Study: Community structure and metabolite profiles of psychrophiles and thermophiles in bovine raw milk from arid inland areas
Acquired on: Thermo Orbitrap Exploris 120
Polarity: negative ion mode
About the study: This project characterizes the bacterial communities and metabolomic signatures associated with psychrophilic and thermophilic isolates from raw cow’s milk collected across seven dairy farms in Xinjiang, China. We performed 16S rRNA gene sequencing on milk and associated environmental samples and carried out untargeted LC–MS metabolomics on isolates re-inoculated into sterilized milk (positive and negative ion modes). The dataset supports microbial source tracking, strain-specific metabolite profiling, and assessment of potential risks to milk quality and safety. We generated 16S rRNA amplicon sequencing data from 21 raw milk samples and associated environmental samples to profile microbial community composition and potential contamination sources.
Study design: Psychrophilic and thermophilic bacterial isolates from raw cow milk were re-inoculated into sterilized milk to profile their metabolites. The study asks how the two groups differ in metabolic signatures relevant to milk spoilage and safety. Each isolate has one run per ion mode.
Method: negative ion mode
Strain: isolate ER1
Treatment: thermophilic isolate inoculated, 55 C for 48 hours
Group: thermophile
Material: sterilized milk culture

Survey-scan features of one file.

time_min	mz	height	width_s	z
0.01	312.095	1.1e4	7	-
0.04	440.889	1.0e4	10	-
0.04	114.934	1.3e5	5	-
0.04	194.924	1.7e4	2	-
0.05	173.036	1.6e4	2	-
0.06	102.957	1.3e4	8	-
0.06	232.046	1.1e4	2	-
0.06	156.067	1.1e4	11	-
0.06	642.092	1.0e4	3	-
0.06	213.086	1.0e4	9	-
0.07	215.129	1.1e4	3	-
0.08	268.869	1.0e4	2	-
0.09	116.923	2.0e4	6	-
0.09	173.036	1.7e4	4	-
0.10	163.061	1.2e4	12	-
0.10	291.894	1.2e4	11	-
0.10	272.903	1.2e4	8	-
0.11	199.134	1.1e4	12	-
0.11	114.934	1.3e5	3	-
0.11	173.056	2.3e4	4	-
0.11	140.036	1.3e4	6	-
0.13	376.887	1.5e4	12	-
0.14	376.814	1.2e4	8	-
0.14	186.114	1.0e4	4	-
0.15	270.977	1.1e4	9	-
0.15	112.986	1.1e5	2	-
0.15	118.927	8.2e4	32	-
0.15	306.857	1.0e4	6	-
0.16	399.763	2.7e4	17	-
0.16	173.036	1.9e4	2	-
0.16	335.798	1.4e4	19	-
0.18	101.025	8.9e4	7	1
0.18	173.056	2.6e4	2	-
0.18	402.765	2.0e4	16	-
0.18	194.924	1.9e4	13	-
0.19	396.763	2.1e4	23	-
0.19	397.763	3.2e4	20	-
0.19	290.982	1.2e4	5	-
0.19	448.847	1.1e4	5	-
0.20	157.014	1.1e4	4	-
0.20	154.966	1.0e4	8	-
0.20	444.979	1.0e4	6	-
0.20	276.878	1.0e4	4	-
0.20	400.763	4.9e4	25	-
0.20	173.036	1.8e4	3	-
0.20	194.886	1.5e4	6	-
0.20	469.860	1.2e4	3	-
0.21	377.815	1.1e4	4	-
0.22	101.025	8.9e4	2	-
0.22	173.055	2.7e4	8	-
0.22	341.796	2.2e4	15	-
0.22	470.860	1.5e4	35	-
0.22	271.888	1.3e4	25	-
0.23	394.764	2.2e4	20	-
0.24	178.911	1.4e4	16	-
0.24	370.889	1.0e4	27	-
0.25	173.036	1.8e4	5	-
0.25	447.848	1.6e4	14	-
0.25	101.025	9.3e4	5	-
0.26	145.098	1.3e4	25	-
0.26	124.988	1.1e4	2	-
0.26	212.929	1.1e4	3	-
0.26	353.857	1.0e4	2	-
0.26	240.933	1.0e4	2	-
0.27	429.838	2.7e4	11	-
0.27	332.850	1.3e4	11	-
0.27	166.023	1.2e4	20	-
0.27	195.894	1.1e4	2	-
0.27	339.233	1.1e4	3	-
0.27	401.763	1.4e4	14	-
0.27	426.986	1.3e4	16	-
0.27	158.893	1.2e4	5	-
0.28	468.859	1.3e4	24	-
0.28	199.098	1.1e4	8	-
0.28	375.815	1.1e4	11	-
0.28	237.061	1.0e4	3	-
0.29	524.826	2.2e4	19	-
0.29	293.891	1.2e4	5	-
0.29	117.926	1.0e4	5	-
0.29	506.815	1.8e4	9	-
0.29	394.884	1.2e4	22	-
0.29	212.104	1.2e4	11	-
0.30	287.912	2.2e4	8	-
0.30	201.113	1.1e4	3	-
0.30	158.010	1.0e4	6	-
0.30	173.035	2.0e4	1	-
0.31	156.944	1.3e4	15	-
0.31	272.864	1.2e4	2	-
0.31	198.907	1.1e4	14	-
0.32	312.899	1.3e4	12	-
0.32	194.928	1.0e4	2	-
0.32	473.891	1.2e4	15	-
0.33	467.860	1.5e4	5	-
0.33	376.814	1.0e4	16	-
0.33	310.902	6.0e4	29	-
0.33	197.958	1.2e4	14	-
0.34	378.815	1.3e4	21	-
0.35	173.055	2.6e4	5	-
0.35	194.924	2.0e4	10	-
0.35	430.836	1.7e4	14	-
0.35	293.176	1.4e4	6	-
0.35	112.986	9.1e4	2	-
0.37	268.902	1.1e4	3	-
0.37	166.051	1.0e4	13	-
0.37	311.223	1.0e4	14	-
0.38	292.892	5.7e4	32	-
0.38	173.036	2.0e4	9	-
0.38	258.921	1.4e4	20	-
0.38	183.030	1.0e4	6	-
0.38	195.894	1.0e4	2	-
0.39	101.025	9.5e4	7	-
0.39	396.866	1.1e4	1	-
0.40	350.847	1.1e4	16	-
0.40	234.922	1.6e4	23	-
0.40	198.988	1.1e4	7	-
0.40	158.893	1.1e4	10	-
0.41	424.911	1.1e4	5	-
0.41	335.902	1.1e4	6	-
0.41	210.932	1.3e5	31	-
0.41	319.848	1.3e4	17	-
0.41	143.071	1.2e4	10	-
0.42	211.931	1.5e4	24	-
0.42	502.966	1.5e4	6	-
0.42	158.010	1.1e4	8	-
0.42	116.924	1.6e4	7	-
0.43	127.040	1.1e4	21	-
0.43	460.957	1.0e4	3	-
0.43	114.934	1.1e5	18	-
0.44	112.986	9.9e4	6	-
0.44	491.342	6.9e4	2	1
0.44	131.071	1.2e4	18	-
0.44	424.988	9.2e4	30	1
0.44	303.004	1.1e4	34	-
0.44	210.901	1.0e4	4	-
0.45	374.886	1.0e4	10	-
0.47	333.858	1.5e4	5	-
0.47	335.902	1.0e4	7	-
0.47	286.912	1.1e5	29	-
0.47	173.056	2.7e4	22	-
0.47	364.889	2.1e4	23	-
0.47	194.888	1.4e4	6	-
0.48	193.051	1.1e4	28	-
0.48	476.893	1.0e4	14	-
0.48	349.007	2.1e4	22	-
0.48	318.936	1.2e4	22	-
0.49	121.030	3.7e4	17	-
0.50	348.012	4.3e4	33	-
0.50	311.902	1.5e4	29	-
0.50	642.093	1.0e4	3	-
0.50	194.924	1.5e4	9	-
0.50	253.093	1.3e4	19	-
0.50	199.098	1.2e4	5	-
0.51	330.999	3.2e4	32	-
0.51	126.031	1.4e4	9	-
0.53	366.887	1.3e4	14	-
0.53	404.886	1.2e4	24	-
0.53	209.934	3.6e4	31	-
0.53	174.962	1.1e4	7	-
0.53	220.940	1.1e4	5	-
0.55	101.025	9.0e4	1	-
0.55	124.041	3.4e4	13	-
0.56	424.911	1.2e4	5	-
0.56	139.999	1.0e4	1	-
0.57	173.036	2.0e4	10	-
0.58	288.909	4.6e4	27	-
0.58	116.934	1.5e4	4	-
0.59	112.986	7.9e4	4	-
0.59	175.960	1.6e4	5	-
0.59	267.073	1.1e4	7	-
0.59	588.227	1.0e4	4	-
0.61	156.944	1.1e4	16	-
0.61	115.921	1.1e4	21	-
0.62	212.929	1.1e4	20	-
0.62	187.109	1.1e4	24	-
0.62	255.881	5.4e4	28	-
0.63	192.929	1.4e4	14	-
0.63	157.051	1.1e4	6	-
0.63	116.926	2.6e4	1	-
0.63	116.923	1.6e4	2	-
0.63	429.846	1.1e4	2	-
0.64	173.036	1.9e4	7	-
0.64	101.025	9.8e4	7	1
0.64	112.937	6.5e4	1	-
0.64	375.006	2.8e4	26	-
0.64	473.892	1.4e4	10	-
0.65	274.891	5.9e4	17	-
0.65	131.035	2.8e4	16	-
0.65	195.912	2.0e4	3	-
0.65	494.903	1.5e4	2	-
0.65	415.926	1.2e4	3	-
0.65	340.796	1.8e5	3	1
0.65	337.797	1.1e5	3	-
0.65	396.913	7.1e4	5	1
0.65	217.854	6.0e4	3	-
0.65	336.795	5.7e4	4	-
0.65	390.915	5.2e4	4	-
0.65	411.924	4.6e4	4	-
0.65	416.926	2.7e4	3	-
0.65	226.918	2.7e4	3	-
0.65	214.859	2.6e4	4	-
